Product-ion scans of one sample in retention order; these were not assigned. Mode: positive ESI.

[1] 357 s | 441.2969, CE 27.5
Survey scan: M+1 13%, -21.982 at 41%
- > 30 %: 441.298
- 10–30 %: 195.869 / 91.953 / 289.730 / 153.828 / 84.957 / 89.974

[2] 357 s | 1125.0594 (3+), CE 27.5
- > 30 %: 309.280 / 2495.659
- 10–30 %: 2504.805 / 2133.573 / 709.187 / 728.525 / 402.075 / 482.223

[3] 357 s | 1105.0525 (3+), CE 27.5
- > 30 %: 309.280
- 10–30 %: 2648.303 / 3253.618 / 1470.527 / 631.650 / 310.283 / 689.078 / 474.042 / 406.218 / 272.277 / 311.715 / 346.849

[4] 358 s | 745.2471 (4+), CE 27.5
- > 30 %: 309.279
- 10–30 %: 310.280 / 2097.482 / 1159.485 / 747.717 / 1024.202 / 2588.910 / 857.200 / 269.661 / 842.284 / 1114.340 / 666.585 / 520.569 / 506.671

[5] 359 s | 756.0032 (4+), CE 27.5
- > 30 %: 309.280
- 10–30 %: 310.284
- ≤ 10 %: 1094.566 / 723.302 / 502.768 / 543.244 / 631.544 / 366.096 / 316.973 / 232.888 / 238.807

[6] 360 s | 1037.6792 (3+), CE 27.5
- > 30 %: 309.280 / 283.265 / 310.283
- 10–30 %: 1097.053 / 1246.199 / 2549.970 / 1192.972 / 582.924 / 948.094 / 479.053 / 243.238 / 398.435 / 539.135

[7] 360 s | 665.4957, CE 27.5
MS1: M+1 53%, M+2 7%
- > 30 %: 665.498
- 10–30 %: 91.951 / 409.258
- ≤ 10 %: 396.148 / 493.474 / 305.218 / 146.971 / 73.944

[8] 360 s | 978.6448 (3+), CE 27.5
- > 30 %: 309.279 / 283.265
- 10–30 %: 2594.930 / 1531.766 / 1348.937 / 1004.614 / 1752.562 / 1791.892 / 445.387 / 1183.994 / 432.586 / 267.169 / 247.104

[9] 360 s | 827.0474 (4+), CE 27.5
- > 30 %: 309.279 / 310.284
- 10–30 %: 283.263 / 1718.727 / 1580.438 / 731.412 / 306.945
- ≤ 10 %: 242.888

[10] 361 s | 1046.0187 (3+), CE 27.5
- > 30 %: 309.279
- 10–30 %: 310.284
- ≤ 10 %: 2709.664 / 1824.350 / 1599.556 / 508.166

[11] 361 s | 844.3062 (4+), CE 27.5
- > 30 %: 309.280
- 10–30 %: 661.484 / 310.283 / 785.480
- ≤ 10 %: 1381.110 / 1343.357 / 1803.823 / 1457.911 / 977.014 / 599.276 / 652.475

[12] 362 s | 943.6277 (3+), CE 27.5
- > 30 %: 309.279
- 10–30 %: 310.284
- ≤ 10 %: 307.265 / 1429.500 / 1701.313 / 1761.666 / 854.618 / 1141.421 / 742.875 / 1043.715 / 955.277

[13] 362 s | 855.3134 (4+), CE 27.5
- > 30 %: 309.280
- 10–30 %: 310.284
- ≤ 10 %: 2616.359 / 3297.271 / 829.154 / 553.925 / 327.203 / 419.223 / 283.176

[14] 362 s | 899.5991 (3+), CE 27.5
- > 30 %: 309.279
- 10–30 %: 310.283 / 508.181
- ≤ 10 %: 307.263 / 518.738 / 409.668 / 346.183 / 241.031

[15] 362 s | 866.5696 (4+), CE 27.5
- > 30 %: 309.280
- 10–30 %: 310.283 / 3241.558
- ≤ 10 %: 1683.260 / 745.466 / 1244.275 / 580.138 / 1204.273 / 478.460 / 249.344

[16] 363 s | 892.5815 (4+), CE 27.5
- > 30 %: 309.279
- 10–30 %: 310.283 / 2808.950 / 957.011
- ≤ 10 %: 418.466 / 273.157

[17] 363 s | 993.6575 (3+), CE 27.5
- > 30 %: 309.279 / 283.265
- 10–30 %: 310.285 / 2029.572 / 547.739 / 303.531 / 208.663

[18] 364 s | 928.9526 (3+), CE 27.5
- > 30 %: 309.279
- 10–30 %: 310.282
- ≤ 10 %: 1742.031 / 2154.688 / 779.091 / 1033.302

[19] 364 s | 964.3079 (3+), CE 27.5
- > 30 %: 309.279 / 283.264
- 10–30 %: 1406.717 / 216.782

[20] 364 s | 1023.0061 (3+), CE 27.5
- > 30 %: 309.280 / 283.264
- 10–30 %: 573.949 / 552.992 / 599.459 / 358.634 / 310.280 / 279.948 / 401.227 / 241.892 / 255.252 / 264.877

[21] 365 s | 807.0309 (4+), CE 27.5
- > 30 %: 309.279
- 10–30 %: 2066.252 / 979.298 / 2455.823 / 1289.211
- ≤ 10 %: 310.284 / 869.925 / 754.539 / 659.730 / 283.262 / 283.558

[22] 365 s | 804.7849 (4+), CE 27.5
- > 30 %: 309.280 / 283.263
- 10–30 %: 1206.007 / 1307.337 / 522.326 / 463.814 / 327.203 / 310.283

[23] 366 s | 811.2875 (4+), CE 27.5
- > 30 %: 309.279
- 10–30 %: 310.284
- ≤ 10 %: 3081.766 / 2546.333 / 2022.900

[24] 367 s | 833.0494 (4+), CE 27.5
- > 30 %: 309.280
- 10–30 %: 310.283
- ≤ 10 %: 694.050 / 1529.363 / 585.749 / 565.599 / 426.715

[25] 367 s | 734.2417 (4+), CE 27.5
- > 30 %: 309.279
- 10–30 %: 1720.155 / 1134.821 / 645.674 / 683.124 / 395.945 / 310.279 / 381.072 / 281.676 / 232.876

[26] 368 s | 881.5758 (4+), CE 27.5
- > 30 %: 309.279
- 10–30 %: 310.283 / 2337.450 / 743.394 / 387.214 / 329.072 / 361.500 / 456.499 / 267.961 / 272.909

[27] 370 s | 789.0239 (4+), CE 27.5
- > 30 %: 309.279
- 10–30 %: 310.283
- ≤ 10 %: 1480.099 / 607.659

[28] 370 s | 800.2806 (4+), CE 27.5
- > 30 %: 309.280
- 10–30 %: 310.283
- ≤ 10 %: 2372.985 / 782.565 / 2895.020 / 327.202 / 1544.620 / 1111.034

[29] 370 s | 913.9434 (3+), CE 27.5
- > 30 %: 309.280
- 10–30 %: 310.283
- ≤ 10 %: 1827.719 / 1819.990

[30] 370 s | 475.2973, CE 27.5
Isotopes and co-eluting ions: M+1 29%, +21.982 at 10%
- > 30 %: 363.173 / 91.950 / 307.110
- 10–30 %: 237.106 / 339.155 / 120.080 / 272.228 / 251.048 / 57.035 / 59.034

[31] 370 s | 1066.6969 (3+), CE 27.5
- > 30 %: 309.281
- 10–30 %: 863.616 / 579.355 / 480.039 / 245.877

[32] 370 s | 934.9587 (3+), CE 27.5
- > 30 %: 309.281 / 283.265
- 10–30 %: 310.285 / 1027.456 / 921.245 / 315.587 / 284.268 / 318.947 / 209.834
- ≤ 10 %: 283.750 / 253.495 / 243.021

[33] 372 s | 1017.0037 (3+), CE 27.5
- > 30 %: 309.280
- 10–30 %: 310.283

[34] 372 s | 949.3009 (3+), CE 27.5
- > 30 %: 309.279 / 283.264 / 310.284
- 10–30 %: 1229.515 / 1964.001 / 340.338 / 671.295 / 284.270
- ≤ 10 %: 239.319

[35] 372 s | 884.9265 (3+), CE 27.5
- > 30 %: 309.279
- 10–30 %: 310.282 / 2433.576
- ≤ 10 %: 1813.973 / 1486.424 / 1533.402 / 519.433 / 362.703 / 469.802 / 198.669 / 247.125

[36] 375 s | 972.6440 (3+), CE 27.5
- > 30 %: 309.280
- 10–30 %: 310.282

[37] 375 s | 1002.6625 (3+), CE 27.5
- > 30 %: 309.280
- 10–30 %: 310.283
- ≤ 10 %: 309.315

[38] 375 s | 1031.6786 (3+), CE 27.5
- > 30 %: 309.280
- 10–30 %: 310.284

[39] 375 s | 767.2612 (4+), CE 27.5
- > 30 %: 309.280
- 10–30 %: 310.282 / 2418.915
- ≤ 10 %: 2220.438 / 688.569 / 937.246 / 727.878

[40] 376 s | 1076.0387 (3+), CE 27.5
- > 30 %: 309.280
- 10–30 %: 3183.527 / 310.283 / 1440.311 / 1100.495 / 892.891 / 282.470 / 325.588

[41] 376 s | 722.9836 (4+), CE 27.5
- > 30 %: 309.280 / 932.183 / 210.596 / 245.005
- 10–30 %: 253.469

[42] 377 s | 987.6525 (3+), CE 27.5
- > 30 %: 309.280
- 10–30 %: 310.283

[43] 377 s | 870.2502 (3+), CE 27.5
- > 30 %: 309.280
- 10–30 %: 310.283 / 687.501
- ≤ 10 %: 397.466 / 184.073 / 458.152 / 362.567

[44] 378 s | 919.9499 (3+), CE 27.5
- > 30 %: 309.280 / 283.266
- 10–30 %: 2180.205 / 1150.704 / 310.285 / 665.438 / 828.089 / 464.587 / 697.093 / 482.645 / 256.979 / 250.999

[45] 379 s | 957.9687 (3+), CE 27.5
- > 30 %: 309.280
- 10–30 %: 310.282

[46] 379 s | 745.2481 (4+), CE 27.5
- > 30 %: 309.280
- 10–30 %: 1880.473 / 940.220 / 752.421 / 947.510 / 520.312 / 297.455 / 310.282 / 205.591

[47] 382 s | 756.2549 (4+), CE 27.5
- > 30 %: 309.279
- 10–30 %: 1556.935 / 2493.722 / 406.094 / 891.677 / 602.102

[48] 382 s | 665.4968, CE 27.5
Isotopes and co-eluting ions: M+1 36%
- > 30 %: 665.500
- 10–30 %: 91.949 / 597.389 / 371.820 / 91.954 / 430.848 / 425.488
- ≤ 10 %: 74.057

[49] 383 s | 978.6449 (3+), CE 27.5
- > 30 %: 309.279
- 10–30 %: 2739.476 / 283.264 / 1675.835 / 1744.862 / 669.781 / 587.142 / 697.027 / 310.286 / 559.436 / 387.652 / 346.383 / 268.788

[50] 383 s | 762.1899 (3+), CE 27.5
- > 30 %: 309.279 / 184.074 / 307.264
- 10–30 %: 1059.996 / 1447.011 / 1302.843 / 1260.417 / 310.284 / 505.298 / 249.185 / 306.106

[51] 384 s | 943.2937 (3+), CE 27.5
- > 30 %: 309.280
- 10–30 %: 310.284

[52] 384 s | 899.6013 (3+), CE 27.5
- > 30 %: 309.280
- 10–30 %: 310.282
- ≤ 10 %: 419.228

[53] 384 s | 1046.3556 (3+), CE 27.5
- > 30 %: 309.280
- 10–30 %: 1235.844 / 1395.175 / 829.660 / 863.688 / 555.278 / 523.078 / 261.273 / 264.442 / 235.258
- ≤ 10 %: 261.724

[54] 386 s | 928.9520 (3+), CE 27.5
- > 30 %: 309.279
- 10–30 %: 310.283

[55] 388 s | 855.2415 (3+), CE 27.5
- > 30 %: 309.279
- 10–30 %: 184.073 / 2024.642 / 1916.408 / 177.112 / 893.222 / 310.284
- ≤ 10 %: 373.384 / 266.751 / 187.060

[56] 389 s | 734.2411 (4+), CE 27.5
- > 30 %: 309.281 / 1346.816 / 715.560 / 596.890
- 10–30 %: 355.862 / 280.567

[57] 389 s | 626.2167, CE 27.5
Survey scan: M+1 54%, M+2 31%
- > 30 %: 91.948 / 219.922 / 455.780 / 446.098

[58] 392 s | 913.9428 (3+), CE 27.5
- > 30 %: 309.279
- 10–30 %: 310.284
- ≤ 10 %: 309.315 / 283.175

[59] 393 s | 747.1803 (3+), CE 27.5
- > 30 %: 309.280 / 688.473 / 564.480 / 307.264
- 10–30 %: 1317.841 / 179.727 / 227.358 / 198.723

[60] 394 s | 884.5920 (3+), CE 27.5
- > 30 %: 309.280
- 10–30 %: 310.283
- ≤ 10 %: 488.659 / 1235.130 / 265.254 / 311.755 / 391.782 / 367.542 / 415.255

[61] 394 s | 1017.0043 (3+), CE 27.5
- > 30 %: 309.280
- 10–30 %: 1538.827 / 2062.383 / 1515.159 / 595.285 / 576.512 / 507.830

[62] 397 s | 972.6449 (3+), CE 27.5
- > 30 %: 309.280
- 10–30 %: 310.283
- ≤ 10 %: 751.951 / 490.870 / 677.419 / 742.719 / 309.800 / 260.648 / 257.494 / 356.763

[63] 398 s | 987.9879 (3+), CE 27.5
- > 30 %: 309.279
- 10–30 %: 310.283 / 2658.454 / 985.349 / 300.125
- ≤ 10 %: 369.870 / 224.466 / 228.102

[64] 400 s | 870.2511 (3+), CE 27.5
- > 30 %: 309.280
- 10–30 %: 310.282
- ≤ 10 %: 779.123 / 687.500 / 1840.819 / 470.207 / 742.392 / 321.804 / 273.056 / 263.987 / 265.106

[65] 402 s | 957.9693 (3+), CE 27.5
- > 30 %: 309.280
- 10–30 %: 310.284
- ≤ 10 %: 1531.923 / 2715.421 / 646.963 / 776.637 / 258.591

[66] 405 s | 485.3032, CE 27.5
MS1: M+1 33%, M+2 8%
- > 30 %: 91.951 / 246.043 / 194.916
- 10–30 %: 51.070

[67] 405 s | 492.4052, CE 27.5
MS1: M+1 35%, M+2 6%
- > 30 %: 91.954 / 91.948 / 307.041 / 306.690 / 472.442 / 228.086 / 123.888 / 205.236 / 132.124 / 319.018
- 10–30 %: 111.092

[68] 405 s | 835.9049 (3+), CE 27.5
- > 30 %: 309.280
- 10–30 %: 310.282 / 184.075 / 1051.391 / 441.318
- ≤ 10 %: 513.090 / 491.300 / 605.208 / 177.112 / 197.453

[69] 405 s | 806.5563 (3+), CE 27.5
- > 30 %: 184.074 / 309.280
- ≤ 10 %: 1321.241 / 1548.777 / 1238.646 / 837.725 / 380.583 / 222.089

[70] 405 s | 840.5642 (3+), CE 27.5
- > 30 %: 309.280
- 10–30 %: 184.074 / 310.283 / 177.112 / 414.841 / 276.046 / 195.043 / 247.281
- ≤ 10 %: 177.971

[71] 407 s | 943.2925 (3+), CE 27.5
- > 30 %: 309.280
- 10–30 %: 310.284
- ≤ 10 %: 387.553

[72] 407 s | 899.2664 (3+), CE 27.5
- > 30 %: 309.280
- 10–30 %: 310.283
- ≤ 10 %: 812.431 / 1269.828 / 624.795 / 468.528 / 354.109

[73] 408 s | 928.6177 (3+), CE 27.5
- > 30 %: 309.279
- 10–30 %: 310.284
- ≤ 10 %: 1267.237 / 1858.153 / 1827.736 / 846.374 / 669.138 / 243.124 / 422.046 / 283.177 / 374.185 / 267.954 / 230.981

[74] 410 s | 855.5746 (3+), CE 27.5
- > 30 %: 309.280
- 10–30 %: 184.073 / 310.283 / 207.999 / 283.019 / 2517.440 / 930.057 / 556.810 / 326.052 / 244.293 / 177.113 / 248.518 / 215.396
- ≤ 10 %: 250.607

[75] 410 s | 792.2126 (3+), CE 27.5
- > 30 %: 309.279
- 10–30 %: 310.284 / 184.074
- ≤ 10 %: 1981.788 / 1263.887 / 528.417 / 1819.842 / 177.112 / 505.783 / 272.506 / 224.414 / 218.903 / 212.192

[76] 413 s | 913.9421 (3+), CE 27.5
- > 30 %: 309.280
- 10–30 %: 310.283 / 663.497 / 800.221 / 757.448 / 899.416 / 685.182 / 556.072 / 965.639
- ≤ 10 %: 515.378 / 210.883

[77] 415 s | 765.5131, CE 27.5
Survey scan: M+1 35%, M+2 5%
- > 30 %: 514.462 / 638.455
- 10–30 %: 86.097 / 146.982 / 697.528 / 91.952
- ≤ 10 %: 184.075 / 495.051 / 169.800 / 160.196

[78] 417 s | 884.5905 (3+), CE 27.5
- > 30 %: 309.280
- 10–30 %: 310.282 / 713.942
- ≤ 10 %: 312.904

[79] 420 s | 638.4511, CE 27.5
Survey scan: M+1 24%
- > 30 %: 91.949 / 514.462 / 91.955 / 146.982 / 121.100
- 10–30 %: 176.921 / 111.027 / 76.105

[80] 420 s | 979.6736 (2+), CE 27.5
- > 30 %: 309.279
- 10–30 %: 1516.311 / 1525.867 / 681.560 / 1515.887 / 648.218 / 551.833 / 616.187 / 307.265 / 478.977 / 310.283 / 546.730 / 301.897 / 229.870

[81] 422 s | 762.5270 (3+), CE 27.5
- > 30 %: 309.280
- 10–30 %: 310.282 / 481.236 / 184.074
- ≤ 10 %: 177.113 / 690.932

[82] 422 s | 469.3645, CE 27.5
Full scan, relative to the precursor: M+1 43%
- > 30 %: 91.953 / 352.107
- 10–30 %: 358.690 / 451.216 / 172.971 / 67.952 / 90.001

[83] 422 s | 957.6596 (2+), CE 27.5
- > 30 %: 309.280 / 307.265
- 10–30 %: 1636.642 / 133.086 / 1660.002 / 695.939 / 220.567 / 248.844

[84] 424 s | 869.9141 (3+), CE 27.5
- > 30 %: 309.280 / 1716.348 / 618.459 / 2536.250
- 10–30 %: 801.530 / 1037.499 / 518.784 / 756.112 / 379.431 / 273.303

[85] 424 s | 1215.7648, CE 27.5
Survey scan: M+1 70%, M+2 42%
- > 30 %: 1215.776 / 91.950
- 10–30 %: 187.052 / 806.508 / 605.863 / 346.965

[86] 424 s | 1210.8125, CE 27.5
- > 30 %: 259.169 / 91.951
- 10–30 %: 260.174 / 1105.841 / 889.381 / 1119.750
- ≤ 10 %: 246.046 / 93.929 / 87.970 / 93.918

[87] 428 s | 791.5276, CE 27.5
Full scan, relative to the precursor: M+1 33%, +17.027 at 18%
- > 30 %: 540.476 / 664.469
- 10–30 %: 86.097 / 723.541 / 146.982 / 91.954
- ≤ 10 %: 91.948 / 184.074 / 60.052 / 540.560 / 309.279

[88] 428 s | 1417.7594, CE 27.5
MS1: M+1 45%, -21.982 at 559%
- > 30 %: 1088.694 / 1087.706
- 10–30 %: 352.064 / 1196.662 / 120.966 / 1273.250
- ≤ 10 %: 359.772

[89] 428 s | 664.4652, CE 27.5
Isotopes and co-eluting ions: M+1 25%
- > 30 %: 540.476
- 10–30 %: 146.983 / 91.949 / 91.955 / 664.465
- ≤ 10 %: 226.162 / 93.081

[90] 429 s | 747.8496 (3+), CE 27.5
- > 30 %: 309.280
- ≤ 10 %: 310.282 / 265.252 / 1795.332 / 1576.269 / 2182.274 / 1485.320

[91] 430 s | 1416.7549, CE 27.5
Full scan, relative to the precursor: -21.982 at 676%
- > 30 %: 1087.688
- 10–30 %: 352.064
- ≤ 10 %: 1201.294 / 700.320 / 842.532 / 120.855 / 946.630 / 867.744 / 384.994 / 219.238

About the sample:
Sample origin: Mus musculus
Mass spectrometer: Thermo Q Exactive Orbitrap
Material: blood plasma
Medium: high-fat diet
Treatment: vehicle
This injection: chromatography: Reversed phase; Thermo Acclaim C30 (150 x 2.1mm,3um); sample source: Plasma; diet: HFD
Project: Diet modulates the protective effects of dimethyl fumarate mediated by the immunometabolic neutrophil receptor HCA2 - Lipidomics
